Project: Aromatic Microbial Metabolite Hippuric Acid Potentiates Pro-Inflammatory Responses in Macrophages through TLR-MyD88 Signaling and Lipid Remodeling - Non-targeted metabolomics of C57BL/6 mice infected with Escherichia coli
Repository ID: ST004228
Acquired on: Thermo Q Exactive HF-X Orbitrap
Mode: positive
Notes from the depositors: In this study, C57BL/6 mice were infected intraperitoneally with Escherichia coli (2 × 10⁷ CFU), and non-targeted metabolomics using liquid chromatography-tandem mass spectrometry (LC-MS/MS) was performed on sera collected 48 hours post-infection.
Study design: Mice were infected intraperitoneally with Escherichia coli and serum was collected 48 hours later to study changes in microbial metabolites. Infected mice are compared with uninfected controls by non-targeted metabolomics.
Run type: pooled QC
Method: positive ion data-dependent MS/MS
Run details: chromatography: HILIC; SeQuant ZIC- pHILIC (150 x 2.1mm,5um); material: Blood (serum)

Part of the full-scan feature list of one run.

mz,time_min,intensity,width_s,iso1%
229.1188,8.39,4.7e6,41,-
440.1760,8.39,3.1e5,9,-
180.0871,8.40,7.7e6,7,-
149.0237,8.40,6.0e6,9,-
301.0750,8.40,1.2e6,12,-
306.0304,8.40,8.9e5,11,-
176.9717,8.40,7.1e5,35,-
203.0584,8.40,5.1e5,12,-
135.1019,8.41,6.4e6,12,-
241.1299,8.41,3.9e6,3,-
134.0814,8.41,3.4e6,5,-
219.0270,8.41,3.2e6,13,6
281.0304,8.41,1.4e6,9,-
212.0908,8.41,1.3e6,14,-
418.1939,8.41,9.6e5,9,18
276.0751,8.41,8.3e5,10,-
407.0764,8.41,5.8e5,10,-
350.1814,8.41,5.6e5,9,-
233.1137,8.41,5.6e5,8,-
469.0798,8.41,4.2e5,8,-
212.1202,8.41,3.9e5,17,-
221.0637,8.41,3.9e5,9,-
299.0625,8.41,3.1e5,6,-
244.0796,8.43,7.3e6,11,-
214.0913,8.43,7.1e6,41,7
391.1023,8.43,6.8e6,9,12
302.0714,8.43,4.5e6,12,-
386.1469,8.43,4.5e6,24,13
307.0267,8.43,3.8e6,9,5
616.1777,8.43,2.0e6,42,-
390.1060,8.43,1.7e6,9,-
385.1504,8.43,1.2e6,24,-
597.7863,8.43,7.6e5,9,86
50.7625,8.43,7.5e5,13,-
50.7629,8.43,5.6e5,13,-
449.1078,8.43,4.9e5,12,-
198.0921,8.43,3.1e5,7,-
102.0552,8.44,2.9e6,3,-
111.0920,8.44,2.9e6,86,-
190.1078,8.44,2.5e6,27,-
212.0715,8.44,3.4e5,13,-
118.0865,8.46,5.9e6,15,-
134.0815,8.46,4.1e6,7,6
74.0602,8.46,2.7e6,3,-
198.1240,8.46,1.8e6,5,-
166.0867,8.46,6.3e5,24,-
203.0591,8.46,4.1e5,7,-
148.0971,8.47,2.6e6,8,-
168.1580,8.47,2.4e6,88,-
276.1922,8.47,1.7e6,9,15
304.1507,8.47,1.3e6,8,-
617.1811,8.47,7.6e5,38,24
109.0287,8.47,6.7e5,23,-
283.0421,8.47,4.4e5,8,-
314.0714,8.47,4.2e5,6,-
362.0054,8.47,3.5e5,5,-
444.1525,8.47,3.5e5,9,-
85.0286,8.48,4.2e6,9,-
128.0180,8.48,3.7e6,3,-
97.0287,8.48,1.7e6,24,-
127.0392,8.48,1.7e6,26,-
168.0771,8.48,1.5e6,9,-
383.2042,8.48,1.1e6,9,-
154.1342,8.48,3.7e5,8,-
265.0856,8.48,3.4e5,7,-
149.1288,8.48,3.1e5,7,-
146.0815,8.50,7.0e5,12,-
398.0338,8.50,5.9e5,10,-
99.0443,8.50,4.9e5,25,-
203.1395,8.51,3.0e6,9,10
523.0489,8.51,8.8e5,10,-
121.5703,8.51,4.8e5,7,-
405.0094,8.51,4.0e5,7,-
111.0444,8.51,3.5e5,47,-
63.0911,8.53,4.4e6,8,-
247.1293,8.53,6.5e5,8,-
128.0709,8.53,4.2e5,23,-
107.0858,8.53,3.7e5,51,-
119.6841,8.53,3.5e5,7,-
138.5999,8.53,3.3e5,7,-
205.1187,8.54,1.3e6,12,-
351.1588,8.54,9.5e5,11,20
126.0114,8.54,6.4e5,6,-
120.4492,8.54,3.3e5,6,-
126.0193,8.55,1.8e6,5,-
108.0116,8.55,1.1e6,5,-
206.1028,8.55,7.2e5,10,-
120.0589,8.55,5.6e5,10,-
634.5949,8.55,4.3e5,5,-
212.1211,8.55,4.1e5,6,-
300.1293,8.56,3.2e6,13,11
120.0633,8.56,2.2e6,5,-
56.0498,8.56,1.2e6,8,-
126.0332,8.56,9.7e5,6,-
120.0761,8.56,9.7e5,4,-
213.0953,8.56,9.3e5,33,-
121.0629,8.56,8.4e5,11,-
488.1789,8.56,8.3e5,7,-
214.1189,8.56,3.7e5,9,-
250.0911,8.56,3.7e5,6,-
258.0790,8.56,3.6e5,5,-
148.0042,8.58,3.0e6,23,-
107.0657,8.58,2.6e6,12,-
626.0816,8.58,1.8e6,13,-
212.1027,8.58,1.2e6,5,-
248.0956,8.58,1.0e6,9,-
60.0811,8.58,7.4e5,15,-
145.0446,8.58,6.1e5,10,-
187.1081,8.58,5.5e5,8,-
214.0124,8.58,3.0e5,12,-
245.0806,8.59,2.2e6,9,-
501.0667,8.59,2.0e6,13,-
376.0517,8.59,1.5e6,13,-
78.0673,8.59,1.2e6,13,-
84.0446,8.59,1.0e6,13,-
258.0968,8.59,8.7e5,9,-
305.1397,8.59,4.1e5,9,-
628.0775,8.59,4.0e5,12,-
258.1290,8.59,3.9e5,10,-
212.0699,8.59,3.9e5,16,-
495.1100,8.59,3.5e5,6,-
503.0623,8.59,3.4e5,6,-
167.0489,8.60,4.1e6,10,-
126.4348,8.60,3.8e5,10,-
252.0364,8.60,3.7e5,8,-
125.6116,8.60,3.5e5,9,-
214.1023,8.60,3.0e5,10,-
191.1030,8.62,4.7e6,9,-
688.5888,8.62,4.7e5,6,-
174.0765,8.62,4.1e5,8,-
253.0411,8.62,3.4e5,6,-
75.0636,8.62,3.3e5,9,-
258.0998,8.63,1.9e6,6,-
258.0766,8.63,1.5e6,6,-
98.9844,8.63,8.2e5,7,-
256.9073,8.63,7.3e5,10,-
86.0966,8.63,6.3e5,10,-
124.0730,8.63,6.3e5,13,-
58.0646,8.63,5.3e5,10,-
518.0934,8.63,3.8e5,11,-
127.0216,8.65,2.4e6,11,-
125.0001,8.65,1.8e6,6,-
127.0193,8.65,9.9e5,12,-
361.0878,8.65,5.1e5,10,-
627.0817,8.65,3.9e5,11,-
111.0807,8.65,3.7e5,6,-
64.5271,8.66,5.4e6,9,-
184.0738,8.66,4.0e6,9,-
280.0925,8.66,2.0e6,10,-
362.0842,8.66,2.0e6,9,-
126.0333,8.66,8.4e5,7,-
56.0498,8.66,7.3e5,4,-
64.7774,8.66,6.2e5,9,-
120.0767,8.66,5.6e5,7,-
393.0782,8.66,4.6e5,11,-
251.0472,8.66,3.1e5,21,-
135.1018,8.67,6.4e6,10,-
446.1600,8.67,4.6e6,9,14
174.0877,8.67,2.4e6,11,-
259.1077,8.67,2.2e6,10,-
133.0740,8.67,1.5e6,2,-
445.1635,8.67,1.1e6,8,-
199.2006,8.67,1.0e6,18,-
336.0877,8.67,9.4e5,10,-
233.1137,8.67,8.8e5,8,-
284.1069,8.67,8.7e5,10,-
64.7779,8.67,5.0e5,10,-
127.0756,8.67,3.5e5,18,-
139.1121,8.67,3.1e5,4,-
193.1340,8.67,3.0e5,6,-
118.0865,8.69,6.5e6,42,-
85.0286,8.69,4.2e6,16,-
162.0764,8.69,1.9e6,40,-
98.9844,8.69,9.8e5,5,-
247.1405,8.69,7.3e5,8,-
280.1629,8.69,5.8e5,10,-
168.0693,8.69,4.3e5,4,-
161.0924,8.69,3.2e5,21,-
186.1064,8.70,7.4e6,4,-
258.1210,8.70,2.0e6,6,-
258.0784,8.70,1.3e6,4,-
219.1343,8.70,1.2e6,7,-
126.0254,8.70,9.8e5,10,-
126.0269,8.70,7.2e5,10,-
248.1133,8.70,4.8e5,7,-
240.0997,8.70,4.1e5,6,-
58.0654,8.70,3.5e5,5,-
86.0602,8.71,5.7e6,9,-
309.1296,8.71,3.7e6,8,-
145.0499,8.71,2.2e6,24,-
259.3206,8.71,8.0e5,10,-
404.0115,8.71,7.7e5,6,42
256.9095,8.71,7.6e5,5,-
405.0094,8.71,7.2e5,5,-
206.0483,8.71,7.2e5,3,-
258.0839,8.71,6.4e5,7,-
50.7628,8.71,3.2e5,4,-
259.3236,8.72,6.6e5,4,-
229.0884,8.74,2.4e6,9,-
127.0328,8.74,1.5e6,11,-
